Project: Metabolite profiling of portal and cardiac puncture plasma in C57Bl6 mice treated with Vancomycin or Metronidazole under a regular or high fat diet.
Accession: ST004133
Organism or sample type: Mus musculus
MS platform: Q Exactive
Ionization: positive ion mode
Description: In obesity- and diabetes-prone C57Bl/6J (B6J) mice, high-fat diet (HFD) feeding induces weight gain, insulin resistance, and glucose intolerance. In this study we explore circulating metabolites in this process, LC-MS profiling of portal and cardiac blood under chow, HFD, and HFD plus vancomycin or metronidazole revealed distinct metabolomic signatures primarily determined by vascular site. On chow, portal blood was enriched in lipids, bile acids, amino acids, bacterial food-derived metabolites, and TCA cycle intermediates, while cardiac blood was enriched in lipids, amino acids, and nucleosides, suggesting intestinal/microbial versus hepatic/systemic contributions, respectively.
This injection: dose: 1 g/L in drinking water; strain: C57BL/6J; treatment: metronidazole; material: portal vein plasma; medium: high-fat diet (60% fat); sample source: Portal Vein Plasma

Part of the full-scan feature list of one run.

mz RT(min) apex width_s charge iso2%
89.059 0.35 2.7e5 1 - -
100.111 0.36 2.3e6 2 1 -
169.169 0.36 2.3e6 1 1 -
242.257 0.36 1.7e6 2 1 -
111.091 0.36 1.5e6 1 1 -
186.195 0.36 5.9e5 3 1 -
188.211 0.36 4.0e5 2 - -
113.107 0.36 3.6e5 2 - -
212.211 0.36 3.4e5 2 - -
104.106 0.36 2.6e5 1 - -
126.021 0.36 1.9e5 2 - -
758.561 0.36 1.8e5 1 1 -
134.117 0.36 1.8e5 2 - -
153.138 0.36 1.6e5 1 - -
171.185 0.36 2.5e6 2 1 -
199.216 0.36 2.2e6 2 1 -
75.099 0.36 1.9e6 2 - -
240.242 0.36 1.5e6 2 1 -
103.130 0.36 9.5e5 2 - -
117.138 0.36 7.5e5 2 1 -
141.138 0.36 7.4e5 2 1 -
184.985 0.36 5.6e5 58 1 44
88.075 0.36 5.3e5 3 - -
184.180 0.36 5.2e5 2 1 -
118.122 0.36 4.5e5 2 - -
159.148 0.36 4.4e5 2 - -
118.064 0.36 4.1e5 5 1 -
212.073 0.36 3.9e5 3 1 32
216.242 0.36 3.4e5 2 1 -
141.958 0.36 3.1e5 2 - -
130.158 0.36 2.9e5 3 - -
87.091 0.36 2.5e5 2 - -
187.216 0.36 2.5e5 2 - -
182.984 0.36 2.4e5 3 - -
74.098 0.36 2.4e5 1 - -
156.149 0.36 2.3e5 2 - -
328.231 0.36 2.3e5 3 1 -
160.180 0.36 2.2e5 2 - -
185.164 0.36 2.0e5 2 - -
143.154 0.36 1.9e5 7 - -
157.169 0.36 1.9e5 1 - -
244.273 0.36 1.9e5 2 - -
114.066 0.36 1.7e5 7 - -
90.976 0.36 1.6e5 1 - -
284.205 0.36 5.5e5 6 1 -
116.106 0.36 5.2e5 3 1 -
101.119 0.36 3.4e5 2 - -
240.179 0.37 1.2e6 9 1 -
114.091 0.37 3.3e5 3 - -
135.101 0.37 5.2e5 5 - -
163.132 0.38 1.2e6 3 1 -
79.021 0.39 9.8e5 3 - -
196.153 0.39 6.5e5 21 1 -
86.096 0.42 4.8e5 13 - -
296.043 0.43 5.3e5 16 - -
114.091 0.43 2.7e5 3 - -
114.091 0.46 2.6e5 2 - -
75.099 0.48 2.3e5 7 - -
163.132 0.50 1.1e6 3 - -
140.106 0.50 1.9e5 12 - -
144.981 0.50 5.6e5 13 - -
146.980 0.50 3.5e5 13 - -
79.021 0.51 8.7e5 5 - -
114.091 0.52 2.5e5 3 - -
163.132 0.53 1.0e6 9 - -
131.533 0.55 4.2e5 1 - -
111.020 0.55 3.4e5 1 - -
132.530 0.55 1.6e5 1 - -
171.148 0.56 6.1e5 4 - -
118.064 0.57 1.6e5 51 - -
171.148 0.59 6.3e5 1 - -
79.021 0.61 8.7e5 12 - -
171.148 0.61 6.6e5 3 - -
86.096 0.62 3.9e5 1 - -
83.060 0.62 2.1e5 22 - -
74.096 0.63 2.2e6 3 - -
114.091 0.65 2.5e5 5 - -
163.132 0.68 9.2e5 2 - -
86.096 0.68 2.6e5 1 - -
171.148 0.72 6.1e5 4 - -
114.091 0.73 2.4e5 3 - -
86.096 0.74 4.6e5 5 - -
130.060 0.74 4.0e5 19 - -
163.132 0.74 9.6e5 9 - -
171.148 0.74 6.0e5 4 - -
114.091 0.76 2.4e5 2 - -
74.096 0.79 1.2e6 1 - -
86.096 0.79 3.7e5 2 - -
171.148 0.82 6.0e5 3 - -
114.091 0.83 2.5e5 4 - -
100.075 0.84 2.4e5 4 - -
171.148 0.84 6.5e5 1 - -
79.021 0.85 8.8e5 9 - -
130.060 0.86 4.5e5 7 - -
171.148 0.86 6.5e5 7 - -
114.091 0.89 2.4e5 2 - -
86.096 0.90 3.7e5 8 - -
163.132 0.91 9.4e5 7 - -
223.987 0.91 4.8e5 56 - -
173.078 0.91 3.6e5 17 - -
74.096 0.91 1.0e6 2 - -
130.060 0.94 4.8e5 5 - -
173.078 0.95 3.3e5 8 - -
83.060 0.95 2.0e5 11 - -
114.091 0.96 2.5e5 12 - -
100.075 0.96 2.3e5 7 - -
194.065 0.98 2.4e5 6 1 -
177.038 0.98 3.0e5 6 - -
163.132 0.99 9.2e5 6 - -
171.148 0.99 6.1e5 4 - -
74.096 1.01 9.9e5 7 - -
83.060 1.01 1.9e5 6 - -
130.060 1.04 4.7e5 4 - -
211.111 1.04 2.6e5 6 - -
79.021 1.05 7.0e5 2 - -
250.036 1.05 1.1e6 7 1 -
171.148 1.05 6.3e5 2 - -
168.122 1.05 3.6e5 34 - -
196.125 1.05 2.2e5 74 - -
74.096 1.06 9.6e5 17 - -
100.075 1.08 2.3e5 2 - -
250.986 1.09 1.2e6 16 - -
163.132 1.09 9.0e5 2 - -
369.349 1.10 7.7e5 6 1 5
151.096 1.10 1.8e6 55 - -
79.021 1.11 6.1e5 3 - -
100.075 1.11 2.2e5 13 - -
163.132 1.11 8.9e5 6 - -
130.060 1.11 4.3e5 2 - -
79.021 1.12 6.6e5 4 - -
171.148 1.15 6.2e5 6 - -
268.021 1.16 2.2e5 7 1 -
473.955 1.18 1.9e5 5 - -
144.981 1.19 3.8e5 7 1 56
130.060 1.20 4.7e5 5 - -
519.012 1.20 1.9e5 5 - -
241.002 1.20 7.1e5 7 - -
79.021 1.22 6.1e5 8 - -
114.091 1.22 2.4e5 7 - -
195.122 1.22 2.6e6 74 - -
256.174 1.22 3.8e5 74 - -
163.132 1.23 8.9e5 7 - -
171.148 1.23 6.0e5 2 - -
212.148 1.25 1.9e5 71 1 -
168.122 1.25 3.9e5 22 - -
171.148 1.26 6.1e5 2 - -
171.148 1.30 7.0e5 2 - -
296.043 1.30 4.9e5 5 1 -
130.060 1.30 5.5e5 7 - -
173.077 1.31 2.5e5 8 1 -
85.039 1.32 2.7e5 48 - -
239.147 1.35 9.3e5 75 1 -
300.199 1.35 3.8e5 76 - -
217.103 1.35 2.8e5 7 1 -
79.021 1.35 6.4e5 5 - -
114.091 1.35 2.3e5 3 - -
344.225 1.35 1.5e5 77 - -
163.132 1.37 8.0e5 4 - -
100.075 1.37 2.2e5 1 1 -
171.148 1.37 4.9e5 2 - -
114.091 1.38 2.1e5 1 - -
74.096 1.39 9.6e5 5 - -
140.106 1.39 2.4e5 47 - -
310.887 1.39 8.5e5 7 - -
163.132 1.39 8.2e5 2 - -
308.890 1.39 2.9e5 7 - -
314.883 1.39 2.7e5 7 - -
504.792 1.39 2.3e5 7 - -
114.986 1.40 7.4e5 7 - -
171.148 1.40 4.9e5 1 - -
506.791 1.40 4.7e5 6 - -
188.957 1.40 2.5e5 2 1 100
116.984 1.40 7.6e5 7 - -
114.091 1.40 2.2e5 2 - -
100.075 1.40 2.1e5 2 - -
213.936 1.40 1.6e5 6 - -
411.836 1.40 1.6e5 6 - -
312.885 1.41 8.3e5 7 - -
508.789 1.41 4.5e5 6 - -
409.838 1.41 2.4e5 7 - -
510.786 1.41 2.2e5 7 - -
605.740 1.41 1.8e5 6 - -
407.840 1.41 1.7e5 6 - -
74.096 1.42 8.5e5 1 - -
131.533 1.42 1.7e5 5 - -
74.096 1.47 6.4e5 14 - -
86.096 1.48 4.9e5 9 1 -
696.588 1.49 1.6e5 5 - -
76.733 1.50 3.0e5 2 - -
146.980 1.51 2.0e5 1 - -
219.209 1.51 1.6e5 7 - -
673.586 1.51 1.6e5 6 1 -
768.570 1.51 2.0e5 5 1 -
666.613 1.52 9.9e5 7 - -
295.225 1.52 6.0e5 7 1 -
76.733 1.52 3.4e5 2 - -
135.116 1.52 2.8e5 7 1 -
684.197 1.52 2.6e5 4 1 34
147.116 1.52 2.6e5 7 1 -
76.732 1.52 2.2e5 4 - -
121.100 1.52 2.1e5 7 1 -
736.581 1.52 1.7e5 5 - -
76.845 1.52 1.6e5 6 - -
305.245 1.52 1.6e5 5 1 -
367.333 1.52 6.4e5 7 1 35
776.224 1.52 4.7e5 3 - -
161.132 1.52 4.3e5 7 1 -
319.224 1.52 3.4e5 5 1 -
515.410 1.52 3.4e5 5 - -
383.328 1.52 3.3e5 9 - -
778.224 1.52 3.3e5 3 1 25
175.147 1.52 2.9e5 7 - -
688.596 1.52 2.6e5 6 1 -
243.209 1.52 2.6e5 6 - -
706.607 1.52 2.2e5 5 1 -
293.209 1.52 2.0e5 6 1 -
698.603 1.52 2.0e5 6 1 19
277.214 1.52 1.8e5 13 - -
311.219 1.52 1.5e5 6 1 -
532.437 1.53 9.1e5 4 1 5
610.179 1.53 4.9e5 3 1 36
777.225 1.53 3.8e5 3 - -
660.551 1.53 2.8e5 5 1 -
339.287 1.53 1.9e5 5 1 -
684.548 1.53 1.8e5 5 1 30
219.173 1.53 6.3e5 6 1 -
667.617 1.53 4.9e5 7 1 6
149.132 1.53 2.2e5 6 1 -
638.567 1.53 2.1e5 5 - -
536.163 1.53 1.0e6 3 1 27
702.207 1.53 7.7e5 3 1 48
658.536 1.53 5.4e5 5 1 -
636.551 1.53 4.8e5 6 - -
708.505 1.53 3.6e5 4 1 -
682.534 1.53 2.6e5 5 1 -
337.271 1.53 1.7e5 5 1 -
610.535 1.53 1.7e5 5 - -
698.493 1.53 1.6e5 5 - -
680.474 1.55 1.7e6 5 1 12
638.332 1.55 1.2e6 5 1 8
665.455 1.55 4.1e5 5 - -
637.554 1.55 2.3e5 5 - -
666.363 1.55 2.1e5 4 - -
516.424 1.55 1.6e5 6 1 -
656.520 1.55 1.6e5 4 - -
628.189 1.55 9.8e5 3 1 38
621.305 1.55 9.4e5 5 1 10
634.536 1.55 4.1e5 5 1 -
146.979 1.56 1.9e5 2 - -
371.098 1.57 1.2e6 4 1 17
554.172 1.57 8.0e5 3 1 35
447.344 1.57 6.3e5 4 1 6
423.344 1.57 2.7e5 5 1 -
391.281 1.58 1.1e6 4 1 -
682.357 1.58 5.8e5 5 1 11
419.313 1.58 5.3e5 4 1 -
223.062 1.58 5.6e5 4 - -
371.313 1.58 2.5e5 4 1 -
445.117 1.58 2.4e5 5 1 -
409.181 1.58 1.6e5 3 - -
548.298 1.59 2.5e6 4 1 8
637.300 1.59 2.3e6 5 1 8
463.128 1.59 3.7e5 3 1 23
72.701 1.59 2.0e5 5 - -
480.154 1.59 2.0e5 3 1 28
473.315 1.59 1.9e5 4 - -
190.070 1.59 1.8e5 4 - -
363.250 1.59 8.5e5 4 1 -
202.016 1.59 6.6e5 3 - -
745.510 1.59 4.7e5 4 1 -
297.080 1.59 3.6e5 4 - -
475.376 1.59 3.2e5 4 1 -
393.203 1.59 2.5e5 4 1 -
283.173 1.59 1.8e5 77 - -
488.392 1.59 1.7e5 6 - -
248.021 1.60 3.1e5 3 - -
407.349 1.60 1.6e5 4 - -
420.329 1.60 6.5e5 4 1 -
576.328 1.60 4.9e5 4 1 -
377.226 1.60 4.0e5 4 1 -
353.118 1.60 2.4e5 4 - -
474.376 1.60 2.4e5 4 - -
443.334 1.60 1.6e5 4 - -
460.360 1.61 5.2e5 4 1 -
144.981 1.61 4.4e5 1 - -
461.396 1.61 2.2e5 4 1 -
146.980 1.61 2.0e5 5 - -
788.280 1.61 1.9e5 4 1 -
559.399 1.61 1.6e5 4 - -
447.381 1.61 1.6e5 4 - -
446.345 1.62 4.4e5 4 - -
337.141 1.62 4.2e5 3 - -
431.350 1.62 3.8e5 4 1 -
732.483 1.62 3.2e5 3 1 -
723.423 1.62 3.0e5 3 - -
437.285 1.62 3.0e5 3 1 -
429.320 1.62 2.7e5 4 - -
747.503 1.62 1.6e5 3 - -
546.398 1.62 1.6e5 5 - -
432.329 1.62 2.6e6 3 1 6
415.303 1.62 2.1e6 4 1 -
172.114 1.62 1.1e6 5 1 6
279.230 1.62 4.7e5 7 - -
281.245 1.62 3.8e5 5 - -
544.382 1.62 3.3e5 4 1 -
558.396 1.62 4.8e5 4 - -
397.292 1.62 4.6e5 4 1 -
790.524 1.62 2.7e5 3 1 -
313.141 1.62 2.1e5 3 - -
718.468 1.63 2.6e6 4 1 -
506.236 1.63 1.5e6 3 1 6
182.080 1.63 1.4e6 3 1 -
430.313 1.63 8.9e5 3 1 -
149.023 1.63 7.9e5 6 - -
556.271 1.63 7.6e5 3 1 -
279.157 1.63 7.1e5 3 1 -
227.199 1.63 7.0e5 4 1 -
150.054 1.63 6.9e5 3 - -
299.256 1.63 6.5e5 5 1 -
512.283 1.63 5.6e5 3 1 -
413.287 1.63 5.1e5 4 1 -
418.314 1.63 4.9e5 4 - -
387.271 1.63 4.8e5 3 - -
204.086 1.63 4.2e5 6 - -
532.381 1.63 3.8e5 4 1 -
489.208 1.63 2.9e5 3 1 -
251.045 1.63 2.9e5 3 - -
171.137 1.63 2.7e5 5 - -
205.085 1.63 2.3e5 3 - -
172.169 1.63 2.0e5 3 - -
294.204 1.63 1.9e5 3 - -
353.136 1.63 1.9e5 2 - -
345.254 1.63 1.8e5 3 - -
458.344 1.63 1.8e5 3 - -
446.368 1.63 1.7e5 9 - -
442.256 1.63 1.7e5 2 - -
283.261 1.63 1.6e5 5 - -
690.436 1.63 2.1e6 3 1 10
404.298 1.63 1.1e6 3 1 -
776.508 1.63 1.1e6 3 - -
704.452 1.63 7.6e5 4 1 -
199.168 1.63 6.8e5 4 1 -
414.225 1.63 6.1e5 3 1 -
518.366 1.63 5.1e5 5 1 -
668.250 1.63 3.8e5 3 1 -
401.287 1.63 3.6e5 4 - -
360.178 1.63 3.0e5 3 1 -
618.416 1.63 2.3e5 4 1 -
695.392 1.63 2.3e5 4 1 -
467.225 1.63 2.0e5 3 - -
716.452 1.63 1.8e5 4 1 -
490.371 1.63 1.7e5 5 - -
385.256 1.63 1.7e5 3 - -
534.267 1.63 1.6e5 2 - -
163.074 1.64 1.8e6 3 1 -
343.152 1.64 7.8e5 3 1 -
321.164 1.64 5.7e5 3 1 -
116.052 1.64 4.1e5 4 - -
289.235 1.64 2.3e5 3 - -
395.204 1.64 2.0e5 3 - -
778.515 1.64 1.6e5 3 - -
164.033 1.65 5.8e5 2 - -
390.282 1.65 5.1e5 3 - -
373.256 1.65 4.8e5 3 - -
402.281 1.65 4.0e5 3 - -
269.098 1.65 3.8e5 2 1 -
330.261 1.65 2.6e5 4 - -
416.297 1.65 2.5e5 3 1 -
269.246 1.65 2.3e5 4 - -
504.278 1.65 2.2e5 2 1 -
283.142 1.65 1.7e5 4 - -
501.339 1.65 1.6e5 4 - -
531.405 1.65 2.7e6 3 1 6
662.406 1.65 1.6e6 3 1 9
446.308 1.65 1.4e6 5 1 -
676.421 1.65 1.2e6 3 1 9
445.365 1.65 5.6e5 9 - -
777.512 1.65 5.1e5 4 - -
443.309 1.65 4.6e5 2 1 -
376.267 1.65 4.5e5 3 - -
442.168 1.65 4.5e5 3 1 -
359.240 1.65 4.2e5 4 - -
297.240 1.65 3.3e5 5 1 -
590.386 1.65 3.1e5 4 1 -
604.402 1.65 3.0e5 4 1 -
576.371 1.65 2.8e5 5 1 -
264.052 1.65 2.6e5 2 - -
762.493 1.65 2.6e5 3 1 -
562.356 1.65 2.1e5 5 1 -
419.240 1.65 1.8e5 2 - -
325.235 1.65 1.7e5 4 - -
688.421 1.65 1.7e5 4 - -
748.477 1.66 3.4e5 4 1 -
429.282 1.66 2.7e5 3 - -
250.986 1.66 2.2e5 4 - -
184.096 1.66 2.1e5 3 - -
223.168 1.66 6.8e5 5 1 -
303.229 1.66 5.6e5 3 1 -
385.344 1.66 2.8e5 3 1 -
225.184 1.66 2.1e5 7 - -
